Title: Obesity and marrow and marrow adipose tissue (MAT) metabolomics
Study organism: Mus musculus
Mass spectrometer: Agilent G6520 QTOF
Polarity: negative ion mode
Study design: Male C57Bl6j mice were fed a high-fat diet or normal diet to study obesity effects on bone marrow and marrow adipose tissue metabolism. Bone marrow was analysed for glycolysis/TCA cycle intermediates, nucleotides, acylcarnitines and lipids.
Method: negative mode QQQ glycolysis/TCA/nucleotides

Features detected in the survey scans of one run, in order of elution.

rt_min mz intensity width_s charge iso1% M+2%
2.86 425.120 5.0e3 9 - - -
2.86 624.265 3.1e3 8 - - -
2.86 536.336 2.6e3 6 - - -
2.86 557.456 2.3e3 6 - - -
2.86 735.325 1.9e3 5 - - -
2.86 559.471 1.8e3 5 - - -
2.86 441.094 1.7e3 7 - - -
2.88 427.132 6.5e3 6 - - -
2.88 435.302 4.6e3 7 1 35 -
2.88 737.341 4.6e3 5 1 49 -
2.88 375.226 4.5e3 10 1 34 -
2.88 739.356 3.6e3 5 - - -
2.88 342.261 3.3e3 7 - - -
2.88 441.287 3.3e3 4 - - -
2.88 626.279 2.9e3 8 - - -
2.88 372.309 2.7e3 8 - - -
2.88 512.328 2.4e3 8 - - -
2.88 759.324 2.4e3 5 - - -
2.88 495.284 2.2e3 6 - - -
2.88 528.272 2.1e3 11 - - -
2.88 429.132 2.0e3 5 - - -
2.88 457.287 1.8e3 10 - - -
2.88 750.549 1.6e3 14 - - -
2.89 455.373 4.0e3 7 1 36 -
2.89 212.005 3.8e3 6 - - -
2.89 333.219 2.4e3 8 - - -
2.89 360.103 2.4e3 9 - - -
2.89 287.217 1.8e3 11 - - -
2.89 484.287 1.7e3 7 - - -
2.89 440.348 1.6e3 4 - - -
2.91 266.889 6.4e3 6 - - -
2.91 417.288 6.2e3 8 1 31 -
2.91 207.139 5.2e3 10 - - -
2.91 264.892 5.0e3 6 - - -
2.91 342.266 3.5e3 4 - - -
2.91 347.258 2.8e3 11 - - -
2.91 365.145 2.4e3 7 - - -
2.93 579.170 2.2e3 5 - - -
2.93 471.334 1.8e3 6 - - -
2.93 453.345 1.8e3 10 - - -
2.94 247.171 6.1e3 8 - - -
2.94 391.272 5.3e3 10 - - -
2.94 310.839 4.6e3 6 - - -
2.94 244.968 3.8e3 6 - - -
2.94 506.094 3.7e3 5 - - -
2.94 211.026 3.4e3 7 - - -
2.94 412.979 2.6e3 4 - - -
2.94 312.837 2.4e3 6 - - -
2.94 518.116 2.3e3 4 - - -
2.94 450.094 2.2e3 7 - - -
2.94 474.067 1.9e3 5 - - -
2.94 246.963 1.7e3 7 - - -
2.96 444.112 5.0e3 7 1 28 -
2.96 291.192 3.2e3 13 - - -
2.96 308.841 2.7e3 7 - - -
2.96 536.129 2.3e3 6 - - -
2.96 407.290 1.7e3 9 - - -
2.96 224.083 1.6e3 11 - - -
2.98 355.206 6.1e3 10 1 28 48
2.98 383.293 2.7e3 8 - - -
2.98 443.214 2.5e3 12 - - -
2.98 244.067 2.0e3 7 - - -
2.98 558.336 1.6e3 11 - - -
2.99 279.040 4.7e3 9 - - -
2.99 181.067 4.3e3 12 - - -
2.99 193.090 3.7e3 7 - - -
2.99 165.089 2.0e3 5 - - -
2.99 237.078 1.7e3 11 - - -
3.01 287.024 5.2e3 7 - - -
3.01 532.302 1.9e3 16 - - -
3.01 476.277 1.9e3 12 - - -
3.01 531.302 1.8e3 37 - - -
3.03 465.289 5.9e3 10 1 33 -
3.03 128.068 4.6e3 68 - - -
3.03 180.060 2.5e3 52 - - -
3.03 151.060 1.9e3 17 - - -
3.03 235.169 1.7e3 8 - - -
3.04 230.013 6.6e3 9 - - -
3.04 242.997 6.3e3 7 - - -
3.04 123.045 5.7e3 8 - - -
3.04 281.142 3.7e3 8 1 23 -
3.04 412.288 2.6e3 10 - - -
3.06 411.188 6.2e3 16 1 29 -
3.06 135.045 2.7e3 11 - - -
3.06 554.327 2.1e3 31 1 36 -
3.06 221.010 1.7e3 10 - - -
3.08 427.218 2.6e3 13 - - -
3.08 293.075 2.4e3 27 - - -
3.09 218.997 2.9e3 8 - - -
3.09 331.203 2.7e3 11 - - -
3.09 219.036 2.4e3 9 - - -
3.09 411.292 2.3e3 7 - - -
3.09 379.088 2.0e3 30 - - -
3.09 487.307 1.8e3 14 - - -
3.11 299.203 6.6e3 10 - - -
3.11 221.154 4.2e3 15 - - -
3.11 206.996 3.8e3 7 - - -
3.11 309.178 2.7e3 12 - - -
3.11 313.238 2.5e3 12 - - -
3.11 199.039 2.4e3 7 - - -
3.11 515.310 1.7e3 18 1 43 -
3.11 377.226 1.7e3 22 - - -
3.13 318.070 4.3e3 10 - - -
3.13 283.030 3.6e3 11 - - -
3.13 375.215 3.3e3 11 - - -
3.13 497.124 3.3e3 12 1 28 40
3.13 256.067 2.5e3 16 - - -
3.13 482.296 1.7e3 9 - - -
3.13 295.066 1.6e3 17 - - -
3.14 185.154 6.7e3 5 - - -
3.14 278.917 2.4e3 8 - - -
3.16 311.222 4.2e3 31 - - -
3.16 294.182 3.8e3 11 - - -
3.16 157.037 2.1e3 39 - - -
3.16 284.097 2.1e3 12 - - -
3.16 293.012 1.7e3 10 - - -
3.18 359.223 4.6e3 14 - - -
3.18 836.542 2.1e3 11 1 39 -
3.19 209.120 3.2e3 18 - - -
3.19 834.530 2.5e3 12 - - -
3.21 431.316 6.4e3 14 1 33 -
3.21 219.138 3.6e3 13 - - -
3.21 337.239 2.5e3 12 1 26 -
3.21 429.203 2.1e3 28 - - -
3.21 361.235 2.0e3 13 - - -
3.23 378.101 5.2e3 14 - - -
3.23 379.095 2.7e3 10 - - -
3.24 161.045 2.8e3 51 - - -
3.24 330.057 2.5e3 8 - - -
3.24 808.514 2.2e3 9 1 52 -
3.24 489.339 1.9e3 8 - - -
3.24 297.145 1.8e3 31 - - -
3.26 411.200 4.9e3 14 1 25 -
3.26 786.531 4.4e3 10 1 39 -
3.26 143.036 3.5e3 48 - - -
3.26 220.125 2.0e3 12 - - -
3.26 243.193 1.9e3 8 - - -
3.28 125.023 6.6e3 8 1 10 -
3.28 788.546 5.5e3 10 1 40 13
3.28 353.233 3.2e3 52 1 29 -
3.28 349.202 2.4e3 31 - - -
3.29 313.236 5.2e3 19 1 24 -
3.29 249.150 3.9e3 16 - - -
3.29 119.036 3.1e3 48 - - -
3.29 180.101 2.9e3 9 - - -
3.29 657.280 2.0e3 14 - - -
3.29 108.046 2.0e3 8 - - -
3.31 163.070 3.6e3 14 - - -
3.31 645.306 3.0e3 14 1 37 -
3.31 101.024 2.5e3 96 - - -
3.33 545.207 5.9e3 15 1 35 18
3.33 89.025 3.8e3 50 - - -
3.33 333.205 3.5e3 21 1 29 -
3.34 622.309 4.9e3 15 - - -
3.34 181.073 4.3e3 32 - - -
3.34 95.014 1.8e3 45 - - -
3.34 585.338 1.8e3 48 - - -
3.34 135.009 1.8e3 6 - - -
3.34 238.969 1.6e3 12 - - -
3.36 369.119 5.3e3 8 - - -
3.36 643.292 3.0e3 11 - - -
3.36 253.136 2.1e3 10 - - -
3.38 331.060 2.2e3 16 - - -
3.38 677.250 2.1e3 15 1 40 -
3.38 465.282 2.0e3 21 - - -
3.38 463.242 1.6e3 24 - - -
3.39 158.126 2.4e3 19 - - -
3.39 585.326 1.6e3 8 1 52 -
3.41 222.093 4.7e3 10 - - -
3.41 556.326 4.3e3 16 - - -
3.41 247.040 4.1e3 24 - - -
3.41 211.134 3.2e3 18 - - -
3.41 219.039 2.9e3 15 - - -
3.41 664.417 1.7e3 13 - - -
3.42 486.306 4.1e3 48 - - -
3.42 244.067 2.2e3 8 - - -
3.42 609.361 1.8e3 13 - - -
3.42 273.132 1.7e3 10 - - -
3.44 85.030 2.6e3 51 - - -
3.44 191.107 2.5e3 19 - - -
3.44 623.319 2.3e3 15 - - -
3.46 223.087 2.9e3 26 - - -
3.46 171.007 2.4e3 67 - - -
3.47 432.312 4.9e3 14 - - -
3.47 381.158 4.3e3 16 1 31 -
3.47 121.102 3.7e3 16 - - -
3.47 155.107 2.1e3 22 - - -
3.47 473.306 1.8e3 15 - - -
3.47 274.044 1.7e3 11 - - -
3.49 309.121 5.1e3 14 - - -
3.49 276.003 3.7e3 13 - - -
3.49 443.281 2.9e3 18 1 39 -
3.49 259.121 2.1e3 5 - - -
3.49 401.182 1.7e3 8 - - -
3.49 347.256 1.6e3 19 - - -
3.51 432.315 4.9e3 24 - - -
3.51 132.046 2.5e3 10 - - -
3.51 244.070 1.7e3 17 - - -
3.51 113.096 1.6e3 23 - - -
3.52 150.054 3.5e3 14 - - -
3.52 373.111 3.3e3 11 - - -
3.52 569.272 3.1e3 17 1 36 -
3.52 433.298 2.8e3 14 - - -
3.52 269.962 2.5e3 10 - - -
3.52 183.102 2.4e3 28 - - -
3.52 144.064 1.7e3 28 - - -
3.52 507.220 1.7e3 13 - - -
3.54 110.976 5.4e3 13 - - -
3.54 329.234 4.7e3 32 - - -
3.54 469.108 3.2e3 9 - - -
3.54 373.180 1.6e3 9 - - -
3.56 207.012 6.1e3 12 1 14 -
3.56 260.024 4.9e3 12 - - -
3.56 345.145 3.7e3 19 - - -
3.56 328.111 3.3e3 11 - - -
3.56 163.066 2.1e3 16 - - -
3.56 325.183 2.0e3 26 - - -
3.56 149.043 1.8e3 11 - - -
3.57 218.998 4.1e3 15 - - -
3.57 328.114 3.3e3 18 - - -
3.57 200.129 2.2e3 16 - - -
3.57 471.296 1.6e3 5 - - -
3.59 219.035 2.7e3 9 - - -
3.59 485.311 2.6e3 28 - - -
3.59 543.294 1.6e3 21 1 36 -
3.61 126.904 2.5e3 11 - - -
3.61 391.207 2.1e3 25 - - -
3.62 227.997 6.0e3 12 - - -
3.62 277.157 5.1e3 33 - - -
3.62 190.052 2.9e3 20 - - -
3.62 293.012 2.6e3 34 - - -
3.64 283.029 5.2e3 12 1 18 -
3.64 505.335 1.8e3 14 - - -
3.64 445.191 1.7e3 8 - - -
3.66 181.992 5.3e3 13 - - -
3.66 503.320 3.2e3 30 - - -
3.66 375.288 2.2e3 16 - - -
3.67 145.086 1.8e3 15 - - -
3.67 327.226 1.6e3 28 - - -
3.69 243.172 4.5e3 23 - - -
3.69 367.209 4.4e3 15 - - -
3.69 369.225 2.9e3 13 - - -
3.69 471.304 2.3e3 18 - - -
3.69 155.002 1.8e3 15 - - -
3.69 319.006 1.7e3 33 - - -
3.69 375.206 1.6e3 9 - - -
3.71 497.281 6.6e3 18 - - -
3.71 342.159 2.3e3 24 - - -
3.74 460.187 4.0e3 21 - - -
3.74 462.181 3.0e3 16 - - -
3.76 316.118 5.0e3 86 - - -
3.76 277.019 2.3e3 18 - - -
3.76 445.297 2.1e3 14 - - -
3.77 232.028 5.8e3 13 - - -
3.77 364.188 5.0e3 20 - - -
3.77 319.096 2.9e3 12 - - -
3.77 365.195 2.8e3 27 - - -
3.77 188.989 2.1e3 15 - - -
3.77 483.292 2.0e3 19 - - -
3.79 431.316 6.6e3 16 - - -
3.79 209.083 3.9e3 18 1 26 -
3.79 225.067 1.7e3 18 - - -
3.81 269.150 6.1e3 13 1 17 -
3.81 61.988 4.3e3 13 - - -
3.81 600.293 2.1e3 10 1 39 -
3.81 404.106 2.1e3 16 - - -
3.81 319.134 2.0e3 11 - - -
3.81 518.147 1.7e3 21 - - -
3.82 229.155 5.9e3 23 - - -
3.82 332.172 3.2e3 7 - - -
3.82 220.119 2.6e3 42 - - -
3.84 207.071 6.0e3 69 - - -
3.84 219.000 2.7e3 7 - - -
3.84 403.204 1.9e3 9 - - -
3.84 142.067 1.6e3 11 - - -
3.86 149.058 5.3e3 10 - - -
3.86 402.214 4.1e3 12 - - -
3.86 252.046 3.6e3 12 - - -
3.87 138.045 5.6e3 6 - - -
3.87 242.175 4.4e3 11 - - -
3.87 205.089 2.8e3 6 - - -
3.87 280.993 1.8e3 18 - - -
3.87 144.064 1.7e3 16 - - -
3.89 609.411 6.2e3 10 1 47 -
3.89 157.086 3.3e3 15 - - -
3.89 389.258 2.7e3 6 - - -
3.89 522.253 2.6e3 11 - - -
3.89 343.211 2.2e3 12 - - -
3.89 151.042 1.9e3 12 - - -
3.89 206.083 1.7e3 12 - - -
3.89 186.095 1.7e3 10 - - -
3.91 255.120 6.3e3 10 - - -
3.91 236.093 5.5e3 9 - - -
3.91 501.301 2.1e3 41 - - -
3.91 461.268 1.8e3 6 - - -
3.91 202.064 1.8e3 11 - - -
3.91 318.102 1.8e3 23 - - -
3.91 451.304 1.8e3 5 - - -
3.92 169.066 4.4e3 15 - - -
3.92 88.040 3.8e3 37 - - -
3.92 705.409 3.8e3 10 1 39 -
3.92 113.059 3.6e3 6 - - -
3.92 463.234 2.9e3 17 - - -
3.92 293.082 2.8e3 9 - - -
3.92 171.088 2.7e3 6 - - -
3.92 221.112 2.0e3 12 - - -
3.92 537.254 2.0e3 11 - - -
3.92 256.115 1.7e3 7 - - -
3.94 202.108 4.3e3 9 - - -
3.94 201.123 2.6e3 15 - - -
3.94 239.077 2.2e3 87 - - -
3.94 493.253 1.9e3 10 - - -
3.94 487.295 1.6e3 6 - - -
3.96 102.056 3.8e3 57 - - -
3.96 347.241 1.6e3 6 - - -
3.97 515.292 4.9e3 18 1 35 22
3.97 127.052 3.5e3 39 - - -
3.97 133.057 2.6e3 5 - - -
3.97 375.125 2.4e3 5 - - -
3.99 495.293 3.2e3 8 - - -
3.99 383.194 3.0e3 6 - - -
4.01 528.235 5.9e3 15 - - -
4.01 190.054 4.0e3 11 - - -
4.02 176.043 3.0e3 12 - - -
4.02 397.153 3.0e3 9 - - -
4.02 161.046 2.2e3 12 - - -
4.02 529.249 1.8e3 15 - - -
4.02 445.211 1.6e3 11 - - -
4.04 323.052 2.0e3 5 - - -
4.04 611.381 1.9e3 16 - - -
4.04 187.108 1.9e3 14 - - -
4.04 336.023 1.6e3 14 - - -
4.06 134.060 4.7e3 10 - - -
4.06 219.081 4.3e3 18 - - -
4.06 524.298 4.2e3 11 1 33 -
4.06 177.028 3.1e3 14 - - -
4.06 481.248 2.6e3 10 - - -
4.06 321.061 2.2e3 5 - - -
4.07 145.061 5.8e3 10 - - -
4.07 80.916 2.3e3 18 - - -
4.07 265.116 2.2e3 11 - - -
4.07 144.064 1.6e3 11 - - -
4.09 243.083 2.0e3 6 - - -
4.10 345.154 5.3e3 11 1 27 -
4.10 755.388 2.0e3 88 1 52 -
4.10 463.239 1.9e3 6 - - -
4.10 168.076 1.6e3 19 - - -
4.12 293.077 2.5e3 15 - - -
4.12 260.981 2.2e3 19 - - -
4.12 522.270 1.6e3 13 - - -
4.14 423.036 2.3e3 18 - - -
4.14 258.981 2.3e3 20 - - -
4.14 421.036 2.1e3 20 - - -
4.15 463.234 2.3e3 9 - - -
4.15 214.077 2.2e3 7 - - -
4.15 57.035 2.0e3 9 - - -
4.17 227.104 2.6e3 12 - - -
4.17 78.919 2.5e3 20 - - -
4.17 185.094 1.8e3 14 - - -
4.17 220.111 1.8e3 11 - - -
4.17 413.205 1.8e3 9 - - -
4.17 229.094 1.6e3 13 - - -
4.20 134.895 2.3e3 16 - - -
4.20 530.294 1.9e3 5 - - -
4.22 379.085 2.8e3 63 - - -
4.22 328.151 2.5e3 8 - - -
4.24 267.074 4.9e3 10 1 16 -
4.24 331.134 4.2e3 11 - - -
4.24 155.048 2.6e3 9 - - -
4.24 162.839 1.8e3 13 - - -
4.24 350.034 1.7e3 13 - - -
4.25 246.007 1.6e3 7 - - -
4.27 138.875 2.1e3 13 - - -
4.27 136.882 2.0e3 22 - - -
4.27 261.052 2.0e3 7 - - -
4.27 160.842 1.8e3 15 - - -
4.27 407.990 1.8e3 8 - - -
4.29 210.842 2.3e3 7 - - -
4.29 328.756 1.9e3 6 - - -
4.29 467.946 1.9e3 6 - - -
4.29 409.990 1.6e3 9 - - -
4.30 270.798 6.4e3 7 - - -
4.30 326.760 2.4e3 7 - - -
4.30 154.880 2.2e3 10 - - -
4.30 502.634 1.9e3 6 - - -
4.30 208.845 1.8e3 7 - - -
4.30 444.674 1.8e3 5 - - -
4.30 413.897 1.7e3 6 - - -
4.32 266.804 6.1e3 7 - - -
4.32 130.085 5.4e3 19 - - -
4.32 272.796 2.2e3 5 - - -
4.34 238.025 5.5e3 11 - - -
4.34 240.022 2.0e3 7 - - -
4.34 295.985 1.7e3 8 - - -
4.35 472.719 2.7e3 62 - - -
4.35 532.676 2.2e3 4 - - -
4.35 260.845 2.2e3 22 - - -
4.35 154.049 1.6e3 10 - - -
4.37 258.848 6.3e3 21 - - -
4.37 198.892 5.9e3 14 - - -
